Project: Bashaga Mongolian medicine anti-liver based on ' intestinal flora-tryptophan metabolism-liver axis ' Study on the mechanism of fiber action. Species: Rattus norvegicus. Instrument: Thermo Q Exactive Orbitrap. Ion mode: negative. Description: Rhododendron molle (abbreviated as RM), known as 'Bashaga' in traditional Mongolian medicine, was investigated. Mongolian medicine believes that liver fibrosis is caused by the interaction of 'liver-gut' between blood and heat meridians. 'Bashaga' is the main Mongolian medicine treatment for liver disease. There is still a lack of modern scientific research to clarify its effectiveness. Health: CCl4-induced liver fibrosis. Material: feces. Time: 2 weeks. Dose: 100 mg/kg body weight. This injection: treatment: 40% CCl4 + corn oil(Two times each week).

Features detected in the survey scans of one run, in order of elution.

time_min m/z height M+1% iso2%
8.70 478.3619 8.1e4 - -
8.70 594.2653 5.3e4 - -
8.70 796.5381 4.7e4 - -
8.70 535.2723 4.0e4 - -
8.70 534.9220 3.9e4 - -
8.70 445.2951 3.6e4 - -
8.70 521.3842 2.8e4 - -
8.74 554.3455 4.8e5 30 -
8.74 592.3616 2.7e5 29 -
8.74 607.3306 2.4e5 43 -
8.74 595.2363 2.3e5 35 32
8.74 608.1878 1.7e5 - -
8.74 216.8802 1.3e5 - -
8.74 578.2466 1.0e5 - -
8.74 622.2549 8.5e4 - -
8.74 271.2278 8.2e4 - -
8.74 232.8582 8.1e4 - -
8.74 363.2210 6.0e4 - -
8.74 549.2890 4.2e4 - -
8.74 191.1069 4.1e4 - -
8.74 509.3276 3.0e4 - -
8.74 146.0236 2.7e4 - -
8.74 535.3634 2.3e4 - -
8.78 564.3326 2.8e5 40 -
8.78 625.4678 1.2e5 38 -
8.78 519.3165 1.1e5 - -
8.78 457.2962 9.6e4 - -
8.78 550.3513 8.6e4 - -
8.78 441.3009 7.1e4 - -
8.78 605.2641 5.3e4 - -
8.78 353.9443 2.6e4 - -
8.81 173.9252 1.5e5 - -
8.81 389.2698 9.3e4 - -
8.81 338.8587 6.6e4 - -
8.81 619.2876 4.8e4 - -
8.81 409.2956 4.2e4 - -
8.81 295.7362 4.1e4 - -
8.81 165.8933 3.2e4 - -
8.81 171.9460 2.5e4 - -
8.81 691.5380 2.5e4 - -
8.85 243.1962 4.5e5 14 -
8.85 385.2746 3.0e5 32 -
8.85 215.8679 1.6e5 - -
8.85 552.3671 1.6e5 34 -
8.85 578.3263 9.8e4 - -
8.85 513.2888 9.0e4 - -
8.85 248.9215 4.2e4 - -
8.85 541.3174 3.8e4 - -
8.85 298.1562 3.6e4 - -
8.85 235.8433 3.2e4 - -
8.85 116.9314 3.2e4 - -
8.85 496.2679 2.8e4 - -
8.85 189.9307 2.6e4 - -
8.89 477.1946 3.0e5 - -
8.89 440.2652 1.7e5 - -
8.89 235.9256 8.8e4 - -
8.89 291.1967 6.2e4 - -
8.89 479.2829 3.5e4 - -
8.89 145.9406 2.6e4 - -
8.89 223.8394 2.4e4 - -
8.92 450.2684 3.9e5 - -
8.92 545.3326 2.5e5 - -
8.92 525.3206 2.2e5 - -
8.92 502.1344 1.7e5 - -
8.92 470.3119 1.5e5 - -
8.92 524.3076 1.5e5 - -
8.92 445.2571 1.4e5 - -
8.92 461.3122 8.3e4 - -
8.92 305.1758 4.6e4 - -
8.92 343.8933 3.9e4 - -
8.92 185.9253 3.4e4 - -
8.92 627.4833 3.0e4 - -
8.92 127.0137 2.9e4 - -
8.92 328.9039 2.8e4 - -
8.96 129.9351 1.1e5 - -
8.96 163.8963 7.9e4 - -
8.96 488.3142 7.4e4 - -
8.96 343.2306 6.9e4 - -
8.96 667.4205 6.8e4 - -
8.96 119.9062 5.5e4 - -
8.96 535.3094 4.9e4 - -
8.96 507.2777 3.7e4 - -
8.96 122.0315 2.6e4 - -
9.00 480.3094 4.7e5 31 -
9.00 450.2989 4.5e5 28 -
9.00 339.2538 4.4e5 - -
9.00 431.3164 3.2e5 32 -
9.00 433.2958 3.1e5 - -
9.00 554.3179 2.9e5 - -
9.00 527.3017 1.2e5 - -
9.00 491.3221 9.1e4 - -
9.00 106.0397 5.7e4 - -
9.00 407.2800 4.7e4 - -
9.00 478.2937 4.7e4 - -
9.00 358.8411 2.9e4 - -
9.03 299.0954 4.7e5 - -
9.03 739.4114 3.2e5 - -
9.03 365.2365 1.5e5 - -
9.03 226.9085 9.7e4 - -
9.03 371.2438 7.7e4 - -
9.03 242.8871 7.2e4 - -
9.03 387.2539 6.1e4 - -
9.03 228.9042 4.3e4 - -
9.03 290.8536 3.6e4 - -
9.03 187.9280 3.3e4 - -
9.03 316.7783 3.2e4 - -
9.03 492.3096 3.2e4 - -
9.03 483.2732 2.7e4 - -
9.03 260.9162 2.4e4 - -
9.03 474.8339 2.3e4 - -
9.07 257.2120 3.7e5 12 -
9.07 192.9280 9.7e4 - -
9.07 404.2801 5.9e4 - -
9.07 443.3162 5.9e4 - -
9.07 246.8638 5.8e4 - -
9.07 472.8334 5.6e4 - -
9.07 411.8807 5.3e4 - -
9.07 275.9059 5.1e4 - -
9.07 825.4240 4.9e4 70 -
9.07 469.2577 2.4e4 - -
9.11 463.3793 3.0e5 38 -
9.11 455.2413 2.1e5 27 -
9.11 580.3335 2.1e5 - -
9.11 430.2995 1.4e5 - -
9.11 567.2024 1.2e5 - -
9.11 496.3751 9.6e4 - -
9.11 553.3156 9.2e4 - -
9.11 469.3319 8.6e4 - -
9.11 395.1528 5.4e4 - -
9.11 116.9228 3.8e4 - -
9.11 424.1559 3.5e4 - -
9.11 435.3115 3.0e4 - -
9.11 332.1739 2.5e4 - -
9.14 342.2647 4.9e5 19 -
9.14 271.2277 3.9e5 - -
9.14 283.1703 2.8e5 - -
9.14 462.0978 2.3e5 - -
9.14 535.2648 2.0e5 28 -
9.14 153.8675 1.7e5 - -
9.14 451.1432 1.5e5 - -
9.14 427.1239 1.3e5 - -
9.14 444.1813 1.1e5 - -
9.14 497.2914 1.0e5 - -
9.14 347.2591 8.9e4 - -
9.14 552.2536 7.4e4 - -
9.14 481.3533 6.5e4 - -
9.14 323.2593 6.0e4 - -
9.18 560.1925 4.6e5 34 -
9.18 536.1319 4.0e5 - -
9.18 538.1286 3.7e5 27 -
9.18 494.1894 2.4e5 - -
9.18 298.2388 6.9e4 - -
9.18 179.8409 6.5e4 - -
9.18 177.8439 5.7e4 - -
9.18 511.3092 5.2e4 - -
9.18 509.3839 3.1e4 - -
9.21 459.3478 3.2e5 27 -
9.21 545.3324 2.4e5 - -
9.21 504.2185 2.2e5 40 -
9.21 520.2124 6.7e4 - -
9.21 492.1087 5.1e4 - -
9.21 776.5130 4.3e4 - -
9.21 601.4100 3.7e4 - -
9.21 529.3516 3.0e4 - -
9.25 337.1997 4.1e5 - -
9.25 459.3118 1.9e5 - -
9.25 295.2277 1.9e5 - -
9.25 369.1369 1.6e5 - -
9.25 249.1492 1.2e5 - -
9.25 543.3691 9.7e4 - -
9.25 489.3583 9.1e4 - -
9.25 435.3482 7.5e4 - -
9.25 494.1059 5.2e4 - -
9.25 251.0922 2.6e4 - -
9.25 464.3464 2.3e4 - -
9.29 476.2778 2.9e5 30 -
9.29 499.2679 1.3e5 - -
9.29 554.3174 1.3e5 - -
9.29 519.0538 4.6e4 - -
9.32 548.2967 3.4e5 - -
9.32 428.1866 3.3e5 23 -
9.32 434.1526 3.2e5 - -
9.32 464.0939 3.0e5 - -
9.32 580.3332 2.7e5 - -
9.32 580.2342 2.6e5 - -
9.32 568.3610 2.5e5 23 -
9.32 354.1878 2.3e5 - -
9.32 444.1811 2.0e5 - -
9.32 461.3275 1.6e5 - -
9.32 451.1428 1.5e5 - -
9.32 428.1170 1.4e5 - -
9.32 473.3271 1.2e5 - -
9.32 403.1793 1.1e5 - -
9.32 515.0597 1.1e5 - -
9.32 535.1586 1.0e5 - -
9.32 436.1495 9.7e4 - -
9.32 517.0566 9.3e4 - -
9.32 457.2956 7.9e4 - -
9.32 533.3844 7.2e4 - -
9.32 380.1871 6.6e4 - -
